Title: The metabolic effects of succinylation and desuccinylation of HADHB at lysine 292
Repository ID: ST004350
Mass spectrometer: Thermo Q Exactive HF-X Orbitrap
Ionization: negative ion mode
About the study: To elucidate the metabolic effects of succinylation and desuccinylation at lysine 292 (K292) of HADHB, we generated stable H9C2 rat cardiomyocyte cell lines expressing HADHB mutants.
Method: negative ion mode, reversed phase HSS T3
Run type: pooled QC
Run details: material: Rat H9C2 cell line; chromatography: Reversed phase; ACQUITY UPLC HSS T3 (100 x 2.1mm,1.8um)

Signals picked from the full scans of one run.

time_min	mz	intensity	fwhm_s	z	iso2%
5.90	275.0361	2.1e7	5	-	-
5.90	299.0797	1.2e7	5	1	-
5.90	277.0330	9.7e6	5	-	-
5.90	91.0212	9.0e6	5	-	-
5.90	313.0781	6.8e6	4	-	-
5.91	163.0749	2.3e7	4	1	-
5.91	206.1170	1.2e7	4	-	-
5.94	253.1436	3.7e7	4	1	-
5.94	209.1537	2.9e7	4	1	-
5.94	761.5783	1.1e7	21	-	-
5.98	823.6210	4.5e8	4	1	29
5.98	116.9275	1.2e8	92	-	-
5.98	91.5127	1.6e7	3	-	-
5.98	845.5956	1.4e7	4	1	30
5.98	117.9275	1.4e7	88	1	-
5.98	822.6080	1.3e7	4	-	-
5.98	91.6245	1.1e7	3	-	-
5.98	474.2989	6.4e6	5	1	-
5.99	411.3052	1.0e9	6	1	7
5.99	447.2815	1.3e8	5	1	36
5.99	471.3243	6.2e7	5	1	8
5.99	509.2836	2.9e7	5	1	9
5.99	325.2008	1.6e7	4	1	-
5.99	410.2997	1.5e7	6	-	-
5.99	102.8247	7.7e6	6	-	-
6.03	161.0594	1.4e7	5	1	-
6.03	146.0362	7.1e6	5	-	-
6.04	144.1098	1.3e9	4	1	1
6.04	143.1066	1.1e8	4	-	-
6.04	556.4213	8.7e6	3	1	-
6.04	493.3091	7.0e6	7	1	-
6.05	225.1484	1.4e7	5	1	-
6.05	226.1126	9.0e6	6	-	-
6.10	213.1490	9.7e6	7	1	-
6.13	177.0915	2.1e7	5	1	-
6.15	293.1747	3.2e7	5	1	-
6.15	167.1062	1.7e7	4	1	-
6.15	257.1754	9.6e6	4	1	-
6.15	236.1046	7.9e6	4	1	-
6.17	155.1065	1.2e7	5	1	-
6.18	489.2122	1.3e7	5	1	6
6.19	791.5623	6.6e6	31	-	-
6.19	762.5861	6.4e6	32	-	-
6.19	763.5921	6.4e6	33	-	-
6.20	221.1019	3.1e7	5	1	7
6.20	281.1244	1.1e7	5	1	-
6.24	299.0263	1.2e7	5	-	-
6.25	259.0966	7.5e6	6	1	-
6.28	194.0815	7.6e6	5	1	-
6.29	247.1324	8.4e6	5	1	-
6.29	169.1221	7.2e6	9	1	-
6.29	211.0351	6.3e6	6	-	-
6.30	395.3104	2.9e7	5	-	-
6.30	396.3132	1.2e7	5	1	-
6.30	455.3319	8.4e6	4	-	-
6.32	87.0439	6.8e6	8	-	-
6.35	167.1433	3.2e7	5	-	-
6.35	489.2125	1.3e7	6	1	10
6.35	251.1277	1.1e7	5	1	-
6.37	211.1329	2.4e8	5	1	1
6.37	239.1284	5.1e7	5	1	-
6.37	195.1380	2.4e7	4	1	-
6.37	154.0624	1.6e7	5	1	-
6.37	816.5755	8.5e6	29	1	-
6.38	522.2829	1.6e7	28	1	-
6.38	436.3357	7.1e6	7	-	-
6.39	160.1408	5.7e8	5	1	1
6.39	89.0234	2.6e7	20	-	-
6.39	761.5785	1.5e7	33	-	-
6.39	526.3180	1.4e7	7	1	-
6.39	818.5950	1.3e7	30	1	24
6.39	227.1638	7.8e6	7	1	-
6.40	157.1219	4.0e8	6	1	1
6.40	473.2182	7.8e7	6	1	6
6.40	449.1733	1.0e7	6	1	32
6.40	574.3481	7.0e6	4	1	-
6.41	293.1750	3.4e7	5	1	-
6.41	524.2998	1.1e7	35	-	-
6.41	722.5130	1.0e7	33	1	-
6.41	480.3101	8.7e6	37	1	-
6.41	464.3128	8.1e6	43	1	-
6.43	498.2631	3.9e7	7	1	-
6.43	299.0257	1.7e7	6	1	-
6.43	750.5418	7.8e6	31	1	-
6.43	359.0481	6.9e6	6	-	-
6.45	790.5592	1.4e7	31	-	-
6.45	600.3255	6.7e6	11	1	-
6.45	285.2065	6.6e6	7	1	-
6.45	544.3061	6.5e6	7	1	-
6.46	313.2366	1.5e7	9	1	-
6.46	249.1487	9.2e6	7	1	-
6.48	291.1233	1.1e8	5	1	3
6.49	371.0637	1.5e7	8	1	19
6.50	450.2634	1.5e7	10	1	-
6.50	87.0438	9.5e6	5	-	-
6.53	302.2334	3.0e7	5	1	-
6.53	278.1876	7.7e6	5	1	38
6.54	552.3282	3.2e7	7	1	6
6.54	478.2936	1.0e7	7	1	-
6.59	395.3104	1.3e8	4	1	10
